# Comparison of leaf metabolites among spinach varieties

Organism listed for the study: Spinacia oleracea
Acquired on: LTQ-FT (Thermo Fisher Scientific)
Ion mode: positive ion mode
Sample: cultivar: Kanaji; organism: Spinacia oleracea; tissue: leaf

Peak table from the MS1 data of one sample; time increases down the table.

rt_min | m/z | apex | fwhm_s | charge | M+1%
19.66 | 563.233 | 3.9e5 | 11 | 1 | 25
19.66 | 580.260 | 1.2e5 | 11 | 1 | 24
19.81 | 906.633 | 1.8e5 | 8 | - | -
19.81 | 906.383 | 1.5e5 | 11 | 2 | 78
19.81 | 907.134 | 9.1e4 | 8 | - | -
19.81 | 503.248 | 6.9e4 | 11 | - | -
19.81 | 538.286 | 5.2e4 | 8 | - | -
19.93 | 773.213 | 4.1e5 | 9 | 1 | 40
20.03 | 803.223 | 8.6e6 | 11 | 1 | 29
20.03 | 401.613 | 3.4e5 | 8 | - | -
20.03 | 378.035 | 2.2e5 | 49 | - | -
20.03 | 235.180 | 1.7e5 | 33 | 1 | 21
20.03 | 401.621 | 9.9e4 | 8 | - | -
20.03 | 401.606 | 9.4e4 | 11 | 2 | 35
20.03 | 822.200 | 9.0e4 | 8 | 2 | 88
20.03 | 402.115 | 6.5e4 | 8 | - | -
20.07 | 803.190 | 6.6e5 | 11 | 1 | 38
20.07 | 803.243 | 2.7e5 | 11 | - | -
20.07 | 671.182 | 2.5e5 | 11 | - | -
20.07 | 803.160 | 1.6e5 | 11 | 1 | 37
20.07 | 401.603 | 1.5e5 | 11 | - | -
20.07 | 803.260 | 1.3e5 | 13 | 1 | 41
20.07 | 401.617 | 7.8e4 | 11 | - | -
20.15 | 657.166 | 3.2e6 | 9 | 1 | 30
20.15 | 328.584 | 1.0e5 | 7 | - | -
20.21 | 593.244 | 1.2e5 | 10 | - | -
20.25 | 610.270 | 7.1e4 | 8 | 1 | 35
20.32 | 1009.283 | 5.0e5 | 10 | 1 | 53
20.37 | 378.035 | 2.0e5 | 20 | - | -
20.37 | 642.239 | 1.1e5 | 14 | 1 | 29
20.37 | 380.032 | 6.1e4 | 14 | - | -
20.37 | 670.291 | 5.9e4 | 12 | - | -
20.41 | 607.202 | 2.2e5 | 14 | 1 | 39
20.41 | 751.244 | 1.8e5 | 12 | 1 | 39
20.41 | 786.282 | 5.7e4 | 12 | 1 | 33
20.44 | 467.158 | 6.6e4 | 11 | - | -
20.44 | 511.326 | 6.1e4 | 6 | - | -
20.52 | 651.249 | 1.6e5 | 11 | 1 | 29
20.52 | 668.276 | 1.4e5 | 11 | 1 | 30
20.52 | 633.238 | 1.1e5 | 11 | 1 | 37
20.63 | 378.035 | 2.0e5 | 19 | - | -
20.63 | 884.898 | 7.4e4 | 7 | - | -
20.63 | 380.032 | 6.0e4 | 18 | - | -
20.67 | 681.260 | 2.3e5 | 11 | 1 | 31
20.67 | 698.287 | 1.9e5 | 11 | 1 | 32
20.67 | 519.207 | 1.2e5 | 14 | 1 | 32
20.67 | 679.228 | 5.1e4 | 14 | - | -
20.74 | 935.246 | 3.7e5 | 10 | 1 | 45
20.74 | 974.427 | 1.1e5 | 10 | 2 | 60
20.74 | 974.176 | 8.2e4 | 10 | - | -
20.78 | 471.149 | 5.8e4 | 14 | - | -
20.87 | 787.193 | 6.1e4 | 6 | - | -
20.90 | 965.257 | 2.4e5 | 11 | 1 | 51
21.01 | 935.246 | 5.4e5 | 11 | 1 | 48
21.01 | 633.238 | 1.3e5 | 11 | 1 | 29
21.01 | 935.196 | 7.1e4 | 9 | 1 | 43
21.09 | 451.217 | 2.3e5 | 9 | - | -
21.09 | 468.244 | 2.2e5 | 9 | - | -
21.09 | 380.032 | 5.9e4 | 32 | - | -
21.16 | 840.256 | 5.4e4 | 10 | 1 | 35
21.20 | 641.171 | 5.4e4 | 9 | - | -
21.28 | 965.257 | 9.8e5 | 9 | 1 | 50
21.28 | 837.246 | 1.9e5 | 11 | 1 | 43
21.28 | 965.205 | 1.2e5 | 9 | 1 | 48
21.28 | 994.440 | 6.9e4 | 7 | - | -
21.28 | 994.691 | 6.6e4 | 7 | - | -
21.35 | 671.182 | 6.1e6 | 9 | 1 | 29
21.35 | 335.592 | 1.7e5 | 9 | 2 | 28
21.35 | 1341.363 | 1.5e5 | 9 | 1 | 66
21.35 | 690.157 | 1.0e5 | 9 | 2 | 64
21.35 | 335.585 | 8.8e4 | 7 | - | -
21.35 | 335.587 | 8.3e4 | 9 | - | -
21.35 | 335.595 | 6.4e4 | 9 | - | -
21.35 | 335.598 | 5.9e4 | 9 | - | -
21.35 | 983.692 | 5.1e4 | 5 | - | -
21.37 | 969.179 | 5.6e5 | 9 | 2 | 105
21.37 | 671.196 | 3.6e5 | 9 | 1 | 28
21.37 | 671.206 | 1.3e5 | 12 | 1 | 33
21.37 | 1136.974 | 8.0e4 | 7 | - | -
21.40 | 969.429 | 6.4e5 | 9 | 2 | 59
21.40 | 968.928 | 2.8e5 | 9 | - | -
21.40 | 969.126 | 6.6e4 | 14 | 2 | 77
21.40 | 1131.737 | 5.1e4 | 5 | - | -
21.43 | 473.202 | 5.5e4 | 10 | - | -
21.46 | 649.234 | 6.5e5 | 10 | 1 | 33
21.46 | 958.677 | 4.2e5 | 8 | 2 | 66
21.46 | 958.427 | 3.6e5 | 8 | 2 | 88
21.46 | 666.261 | 3.1e5 | 10 | 1 | 29
21.46 | 958.176 | 1.8e5 | 8 | - | -
21.46 | 1120.733 | 1.3e5 | 6 | - | -
21.46 | 1120.984 | 9.9e4 | 8 | - | -
21.46 | 1029.265 | 5.6e4 | 8 | - | -
21.54 | 937.167 | 2.9e5 | 9 | 2 | 59
21.54 | 936.917 | 2.8e5 | 9 | 2 | 95
21.54 | 936.666 | 1.5e5 | 9 | - | -
21.57 | 1234.884 | 7.9e4 | 8 | - | -
21.57 | 1235.217 | 7.5e4 | 6 | - | -
21.61 | 949.262 | 7.4e5 | 10 | 1 | 51
21.61 | 926.415 | 5.0e5 | 8 | 2 | 65
21.61 | 926.165 | 4.1e5 | 10 | 2 | 109
21.61 | 925.915 | 2.0e5 | 10 | - | -
21.61 | 926.367 | 8.2e4 | 8 | - | -
21.61 | 1234.549 | 8.1e4 | 8 | - | -
21.61 | 926.117 | 6.5e4 | 8 | 2 | 102
21.70 | 481.316 | 1.0e6 | 10 | 1 | 33
21.70 | 979.273 | 5.5e5 | 8 | 1 | 49
21.70 | 445.295 | 4.8e5 | 10 | 1 | 28
21.70 | 463.305 | 4.3e5 | 10 | 1 | 21
21.70 | 961.626 | 2.7e5 | 6 | - | -
21.70 | 1009.284 | 1.0e5 | 10 | - | -
21.70 | 698.287 | 9.0e4 | 8 | - | -
21.70 | 681.260 | 8.5e4 | 8 | - | -
21.70 | 427.284 | 7.3e4 | 10 | - | -
21.70 | 522.343 | 6.7e4 | 8 | - | -
21.70 | 380.032 | 6.3e4 | 32 | - | -
21.70 | 266.232 | 5.3e4 | 64 | - | -
21.70 | 519.207 | 5.0e4 | 8 | - | -
21.74 | 498.342 | 7.4e4 | 10 | - | -
21.74 | 481.305 | 6.3e4 | 10 | 1 | 37
21.81 | 966.289 | 5.7e4 | 6 | - | -
21.81 | 380.032 | 5.5e4 | 12 | - | -
21.84 | 949.262 | 1.0e6 | 10 | 1 | 45
21.84 | 949.211 | 1.5e5 | 10 | 1 | 44
21.84 | 841.350 | 8.7e4 | 8 | - | -
21.84 | 801.208 | 7.6e4 | 8 | - | -
21.96 | 757.182 | 1.2e5 | 10 | - | -
22.00 | 979.298 | 1.1e5 | 14 | - | -
22.00 | 996.299 | 8.2e4 | 11 | 1 | 59
22.04 | 979.270 | 2.3e6 | 9 | 1 | 38
22.04 | 235.180 | 1.8e5 | 51 | 1 | 19
22.04 | 529.626 | 6.5e4 | 9 | 2 | 46
22.04 | 998.246 | 6.2e4 | 9 | 2 | 108
22.04 | 489.637 | 5.3e4 | 9 | 2 | 30
22.11 | 376.038 | 3.0e5 | 203 | - | -
22.14 | 841.350 | 5.1e5 | 9 | 1 | 42
22.14 | 380.032 | 6.8e4 | 15 | - | -
22.22 | 495.113 | 3.9e5 | 8 | 1 | 19
22.28 | 252.086 | 1.6e5 | 14 | 1 | 15
22.31 | 803.203 | 4.8e5 | 14 | 1 | 40
22.34 | 490.228 | 5.4e4 | 11 | - | -
22.42 | 457.207 | 1.6e5 | 11 | 1 | 19
22.42 | 492.244 | 1.1e5 | 11 | 1 | 20
22.49 | 650.265 | 6.1e4 | 9 | 1 | 36
22.49 | 266.232 | 5.3e4 | 20 | - | -
22.53 | 833.213 | 6.8e5 | 9 | 1 | 43
22.53 | 378.035 | 2.3e5 | 89 | - | -
22.61 | 839.335 | 8.3e4 | 9 | 1 | 36
22.68 | 467.158 | 1.1e5 | 10 | 1 | 21
22.68 | 484.184 | 5.8e4 | 10 | - | -
22.72 | 589.191 | 8.4e5 | 11 | 1 | 31
22.72 | 378.035 | 2.1e5 | 13 | - | -
22.72 | 624.228 | 2.1e5 | 13 | 1 | 25
22.72 | 579.207 | 5.0e4 | 9 | - | -
22.75 | 1281.574 | 2.1e5 | 9 | 1 | 71
22.75 | 1298.602 | 6.1e4 | 9 | 1 | 58
22.80 | 665.281 | 1.6e5 | 11 | 1 | 32
22.80 | 235.180 | 1.6e5 | 29 | - | -
22.80 | 1149.532 | 1.4e5 | 9 | 1 | 60
22.80 | 695.363 | 8.7e4 | 9 | 1 | 45
22.80 | 519.332 | 7.1e4 | 11 | 1 | 34
22.84 | 979.272 | 1.5e5 | 9 | 1 | 57
22.84 | 1083.355 | 6.2e4 | 9 | 1 | 63
22.87 | 591.207 | 1.3e5 | 8 | 1 | 34
22.91 | 626.244 | 8.7e4 | 13 | 1 | 41
22.94 | 609.217 | 1.8e5 | 9 | 1 | 23
22.94 | 235.181 | 1.4e5 | 13 | - | -
22.97 | 495.331 | 6.5e4 | 9 | - | -
22.97 | 811.418 | 5.0e4 | 61 | - | -
23.19 | 431.191 | 2.5e5 | 9 | 1 | 27
23.19 | 448.217 | 1.7e5 | 11 | 1 | 24
23.19 | 721.281 | 7.9e4 | 9 | - | -
23.19 | 269.138 | 7.9e4 | 9 | - | -
23.19 | 695.292 | 6.2e4 | 11 | 1 | 40
23.27 | 291.097 | 2.9e5 | 15 | 1 | 18
23.27 | 473.202 | 1.3e5 | 11 | - | -
23.27 | 1251.563 | 1.0e5 | 9 | 1 | 79
23.27 | 490.228 | 1.0e5 | 13 | 1 | 16
23.27 | 695.363 | 7.3e4 | 13 | 1 | 34
23.27 | 519.331 | 4.9e4 | 11 | 1 | 31
23.34 | 1119.521 | 1.1e5 | 10 | 1 | 64
23.34 | 308.124 | 5.0e4 | 8 | - | -
23.40 | 817.218 | 7.8e5 | 9 | 1 | 39
23.40 | 817.181 | 1.1e5 | 9 | - | -
23.56 | 622.213 | 9.4e4 | 11 | 1 | 37
23.56 | 695.292 | 5.4e4 | 14 | 1 | 37
23.59 | 847.229 | 1.4e6 | 10 | 1 | 45
23.59 | 847.189 | 1.9e5 | 10 | 1 | 42
23.63 | 609.217 | 5.7e4 | 19 | - | -
23.68 | 817.219 | 3.8e5 | 9 | 1 | 41
23.68 | 378.035 | 2.3e5 | 64 | - | -
23.68 | 509.129 | 1.3e5 | 9 | - | -
23.68 | 380.032 | 7.0e4 | 66 | - | -
23.72 | 509.092 | 1.4e5 | 13 | - | -
23.72 | 693.277 | 1.1e5 | 11 | 1 | 39
23.78 | 376.038 | 2.9e5 | 80 | - | -
23.78 | 677.282 | 8.3e4 | 11 | 1 | 36
23.81 | 592.202 | 1.9e5 | 11 | 1 | 36
23.94 | 696.108 | 5.0e4 | 21 | 2 | 63
23.97 | 1032.225 | 9.9e4 | 19 | 1 | 46
24.01 | 694.161 | 1.8e5 | 21 | 1 | 29
24.01 | 715.081 | 6.6e4 | 23 | 1 | 32
24.13 | 847.229 | 8.1e4 | 12 | 1 | 37
24.27 | 913.479 | 6.2e4 | 9 | - | -
24.38 | 261.553 | 6.2e4 | 10 | - | -
24.44 | 376.038 | 3.0e5 | 69 | 1 | 14
24.44 | 235.180 | 1.7e5 | 105 | 1 | 21
24.47 | 523.107 | 4.3e6 | 13 | 1 | 30
24.47 | 1045.210 | 5.3e5 | 11 | 1 | 48
24.47 | 261.554 | 1.1e5 | 11 | 2 | 34
24.53 | 380.032 | 7.2e4 | 37 | - | -
24.57 | 679.297 | 3.8e5 | 9 | 1 | 35
24.68 | 380.032 | 6.5e4 | 28 | - | -
24.90 | 379.639 | 8.0e4 | 6 | 2 | 28
24.93 | 679.297 | 2.6e6 | 11 | 1 | 34
24.93 | 235.181 | 1.6e5 | 11 | - | -
24.93 | 698.271 | 7.4e4 | 6 | 2 | 92
24.93 | 339.649 | 7.3e4 | 8 | 2 | 33
24.93 | 266.232 | 5.1e4 | 34 | - | -
25.09 | 523.144 | 6.2e4 | 9 | 1 | 28
25.15 | 507.113 | 3.2e5 | 11 | 1 | 20
25.25 | 268.560 | 9.1e4 | 10 | - | -
25.28 | 378.035 | 2.1e5 | 13 | 1 | 13
25.28 | 235.180 | 1.7e5 | 40 | - | -
25.30 | 537.123 | 4.6e6 | 13 | 1 | 25
25.30 | 1073.240 | 8.1e5 | 9 | 1 | 51
25.30 | 268.562 | 1.5e5 | 9 | - | -
25.30 | 268.566 | 6.0e4 | 9 | - | -
25.33 | 1073.178 | 6.6e4 | 9 | 1 | 50
25.36 | 556.097 | 5.8e4 | 13 | 2 | 47
25.39 | 547.144 | 8.7e4 | 10 | 1 | 44
25.47 | 677.281 | 2.8e5 | 10 | 1 | 37
25.59 | 378.035 | 2.1e5 | 29 | - | -
25.74 | 540.612 | 5.2e4 | 62 | - | -
25.93 | 765.297 | 7.7e4 | 11 | 1 | 54
26.03 | 235.180 | 1.5e5 | 58 | 1 | 23
26.03 | 1265.577 | 8.1e4 | 9 | 1 | 64
26.07 | 378.035 | 2.0e5 | 41 | - | -
26.10 | 811.418 | 6.2e4 | 108 | - | -
26.10 | 609.144 | 5.8e4 | 10 | - | -
26.29 | 665.389 | 7.2e4 | 14 | - | -
26.29 | 797.432 | 4.9e4 | 9 | - | -
26.42 | 1265.578 | 3.6e5 | 10 | 1 | 73
26.42 | 1282.605 | 1.0e5 | 12 | 1 | 57
26.42 | 811.409 | 5.4e4 | 12 | 1 | 49
26.46 | 224.185 | 5.8e4 | 9 | - | -
26.46 | 503.336 | 5.3e4 | 24 | 1 | 28
26.50 | 1089.510 | 7.0e4 | 7 | 1 | 62
26.53 | 679.368 | 1.1e5 | 20 | 1 | 37
26.57 | 1133.536 | 1.9e5 | 10 | 1 | 63
26.57 | 1150.563 | 9.7e4 | 10 | 1 | 65
26.57 | 606.759 | 5.9e4 | 10 | 2 | 41
26.73 | 1367.609 | 1.0e5 | 6 | 1 | 65
26.80 | 825.390 | 2.6e5 | 16 | 1 | 47
26.80 | 987.443 | 1.6e5 | 16 | 1 | 48
26.80 | 1004.470 | 6.8e4 | 14 | 1 | 57
26.89 | 1235.570 | 9.2e4 | 11 | 1 | 70
26.89 | 839.370 | 6.3e4 | 15 | 1 | 48
26.89 | 1252.596 | 5.6e4 | 6 | - | -
27.02 | 376.038 | 2.9e5 | 147 | - | -
27.05 | 521.092 | 4.2e6 | 13 | 1 | 22
27.05 | 1041.179 | 4.7e5 | 11 | 1 | 49
27.05 | 260.547 | 1.2e5 | 13 | 2 | 17
27.09 | 759.401 | 6.8e4 | 8 | - | -
27.18 | 378.035 | 2.2e5 | 71 | - | -
27.18 | 235.180 | 1.5e5 | 31 | 1 | 21
27.18 | 380.032 | 7.0e4 | 40 | - | -
27.18 | 649.287 | 5.0e4 | 9 | 1 | 36
27.21 | 957.469 | 1.7e5 | 10 | 1 | 49
27.21 | 663.373 | 1.1e5 | 7 | - | -
27.21 | 974.496 | 9.1e4 | 7 | - | -
27.21 | 795.416 | 8.8e4 | 7 | - | -
27.24 | 1120.553 | 6.2e4 | 9 | - | -
27.35 | 1235.569 | 3.2e5 | 11 | 1 | 71
27.35 | 503.336 | 7.9e4 | 11 | - | -
27.49 | 943.490 | 1.7e5 | 9 | 1 | 58
27.49 | 781.437 | 6.9e4 | 13 | - | -
27.49 | 649.394 | 6.9e4 | 9 | - | -
27.54 | 377.041 | 5.0e4 | 83 | - | -
27.54 | 266.232 | 4.9e4 | 18 | - | -
27.57 | 1103.527 | 2.1e5 | 9 | 1 | 61
27.57 | 679.369 | 1.9e5 | 9 | 1 | 29
27.57 | 1120.553 | 1.7e5 | 9 | 1 | 49
27.57 | 825.427 | 7.0e4 | 9 | 1 | 48
27.61 | 380.032 | 7.1e4 | 44 | - | -
27.68 | 1075.532 | 8.1e4 | 9 | - | -
27.80 | 714.370 | 6.5e4 | 42 | - | -
27.80 | 532.704 | 4.9e4 | 11 | - | -
27.83 | 823.375 | 7.2e5 | 13 | 1 | 44
27.83 | 1002.455 | 1.5e5 | 13 | 1 | 63
27.83 | 985.428 | 1.4e5 | 13 | 1 | 47
27.83 | 714.170 | 5.0e4 | 47 | - | -
27.86 | 505.097 | 5.4e5 | 10 | 1 | 29
27.89 | 1039.199 | 9.5e4 | 7 | 1 | 40
27.89 | 714.270 | 7.1e4 | 39 | - | -
27.92 | 378.035 | 2.3e5 | 19 | - | -
27.92 | 235.180 | 1.7e5 | 81 | 1 | 18
27.92 | 714.571 | 5.0e4 | 33 | - | -
27.95 | 535.108 | 2.7e6 | 14 | 1 | 25
27.95 | 1069.210 | 4.5e5 | 12 | 1 | 50
28.00 | 535.094 | 2.0e5 | 12 | 1 | 19
28.00 | 535.123 | 6.9e4 | 14 | 1 | 24
28.00 | 267.554 | 6.2e4 | 15 | 2 | 24
28.09 | 809.396 | 2.3e5 | 18 | 1 | 49
28.15 | 988.476 | 1.3e5 | 20 | 1 | 54
28.15 | 714.470 | 5.7e4 | 65 | - | -
28.19 | 971.449 | 3.6e5 | 19 | 1 | 53
28.30 | 378.035 | 2.2e5 | 33 | - | -
28.51 | 1409.618 | 1.7e5 | 10 | 1 | 73
28.51 | 724.287 | 7.8e4 | 10 | 2 | 64
28.62 | 1307.589 | 3.1e5 | 10 | 1 | 72
28.62 | 380.032 | 6.8e4 | 31 | - | -
28.62 | 563.139 | 6.7e4 | 10 | - | -
28.62 | 1324.616 | 6.4e4 | 8 | 1 | 79
28.62 | 693.785 | 5.5e4 | 14 | - | -
28.66 | 376.038 | 2.7e5 | 14 | 1 | 16
28.66 | 1308.090 | 9.3e4 | 8 | 2 | 236
28.75 | 1076.562 | 9.3e4 | 8 | 1 | 58
28.75 | 1059.537 | 6.0e4 | 10 | - | -
28.75 | 897.484 | 5.6e4 | 8 | - | -
28.89 | 1175.546 | 8.1e4 | 9 | 1 | 55
28.89 | 1192.573 | 6.6e4 | 9 | - | -
28.94 | 317.065 | 1.6e5 | 10 | 1 | 15
28.97 | 376.038 | 2.7e5 | 31 | 1 | 13
29.00 | 607.129 | 1.2e5 | 9 | 1 | 29
29.00 | 969.432 | 5.1e4 | 17 | 1 | 50
29.03 | 807.379 | 6.5e4 | 17 | 1 | 49
29.03 | 986.458 | 6.0e4 | 16 | 1 | 54
29.24 | 347.076 | 1.6e5 | 9 | 1 | 20
29.36 | 380.032 | 6.1e4 | 80 | 1 | 24
29.36 | 971.448 | 5.4e4 | 19 | 1 | 58
29.41 | 809.395 | 1.2e5 | 17 | - | -
29.41 | 988.474 | 6.9e4 | 15 | 1 | 55
29.55 | 376.038 | 2.6e5 | 45 | - | -
29.58 | 378.035 | 2.0e5 | 70 | 1 | 15
29.63 | 699.155 | 2.8e5 | 11 | 1 | 39
29.80 | 439.357 | 8.7e4 | 9 | 1 | 25
29.80 | 944.521 | 7.9e4 | 9 | 1 | 49
29.80 | 1155.840 | 7.3e4 | 9 | 3 | 203
29.92 | 1277.576 | 9.9e4 | 9 | 1 | 68
30.12 | 376.038 | 2.6e5 | 37 | - | -
30.12 | 378.035 | 2.1e5 | 19 | - | -
30.23 | 1145.535 | 6.5e4 | 10 | 1 | 67
30.43 | 972.479 | 1.3e5 | 26 | 1 | 52
30.43 | 439.357 | 1.2e5 | 10 | 1 | 30
30.46 | 793.400 | 1.4e5 | 24 | 1 | 41
30.54 | 439.357 | 1.1e5 | 16 | - | -
30.66 | 713.170 | 4.1e5 | 9 | 1 | 39
30.69 | 378.035 | 2.1e5 | 38 | 1 | 16
30.72 | 235.180 | 1.6e5 | 92 | - | -
30.87 | 645.291 | 2.5e5 | 11 | 1 | 35
30.91 | 969.547 | 6.8e4 | 45 | - | -
30.94 | 807.957 | 1.1e5 | 43 | 2 | 64
30.94 | 807.790 | 9.1e4 | 39 | 3 | 127
30.94 | 969.748 | 6.3e4 | 41 | - | -
31.01 | 683.160 | 7.1e4 | 11 | - | -
31.05 | 808.291 | 8.2e4 | 39 | - | -
31.05 | 969.347 | 7.2e4 | 43 | - | -
31.16 | 969.146 | 5.6e4 | 52 | - | -
31.26 | 376.038 | 2.8e5 | 72 | 1 | 16
31.26 | 731.291 | 6.8e4 | 11 | 1 | 42
31.52 | 540.946 | 6.9e4 | 273 | - | -
31.59 | 378.035 | 2.1e5 | 16 | - | -
31.59 | 380.032 | 6.7e4 | 89 | - | -
31.59 | 844.308 | 5.2e4 | 54 | - | -
31.74 | 378.035 | 2.1e5 | 24 | 1 | 16
31.96 | 376.038 | 2.8e5 | 31 | - | -
32.27 | 697.139 | 6.1e5 | 11 | 1 | 40
32.40 | 215.164 | 1.0e5 | 8 | - | -
32.46 | 235.180 | 1.6e5 | 103 | - | -
32.46 | 811.417 | 7.8e4 | 820 | - | -
32.61 | 376.038 | 3.1e5 | 258 | 1 | 14
32.61 | 810.414 | 1.8e5 | 844 | - | -
32.61 | 380.032 | 6.6e4 | 46 | - | -
32.75 | 992.954 | 9.1e4 | 55 | - | -
32.79 | 993.154 | 9.4e4 | 55 | - | -
32.79 | 993.555 | 5.6e4 | 53 | - | -
32.83 | 993.354 | 6.2e4 | 55 | - | -
32.89 | 316.284 | 1.6e5 | 8 | 1 | 21
32.89 | 992.753 | 7.2e4 | 45 | - | -
33.03 | 697.138 | 5.9e4 | 11 | 1 | 32
33.11 | 810.916 | 1.5e5 | 847 | - | -
33.35 | 711.154 | 5.3e5 | 10 | 1 | 40
33.35 | 380.032 | 6.6e4 | 33 | - | -
33.55 | 235.180 | 1.8e5 | 201 | - | -
33.76 | 681.144 | 3.0e5 | 12 | 1 | 36
33.99 | 378.035 | 2.0e5 | 15 | - | -
34.68 | 1004.322 | 4.9e4 | 50 | - | -
34.72 | 380.032 | 6.4e4 | 144 | - | -
35.43 | 378.035 | 2.2e5 | 158 | 1 | 13
35.71 | 809.395 | 1.1e5 | 19 | - | -
35.71 | 826.422 | 6.4e4 | 17 | 1 | 48
35.75 | 823.374 | 7.0e4 | 19 | 1 | 39
35.92 | 1092.315 | 8.5e4 | 17 | 2 | 77
35.92 | 1092.064 | 7.1e4 | 15 | 2 | 138
36.00 | 694.400 | 3.6e5 | 9 | 1 | 29
36.00 | 677.374 | 3.5e5 | 11 | 1 | 34
36.00 | 380.032 | 6.9e4 | 31 | - | -
36.00 | 659.363 | 5.9e4 | 11 | - | -
36.21 | 266.232 | 1.4e5 | 10 | 1 | 14
36.27 | 266.232 | 1.6e5 | 15 | 1 | 13
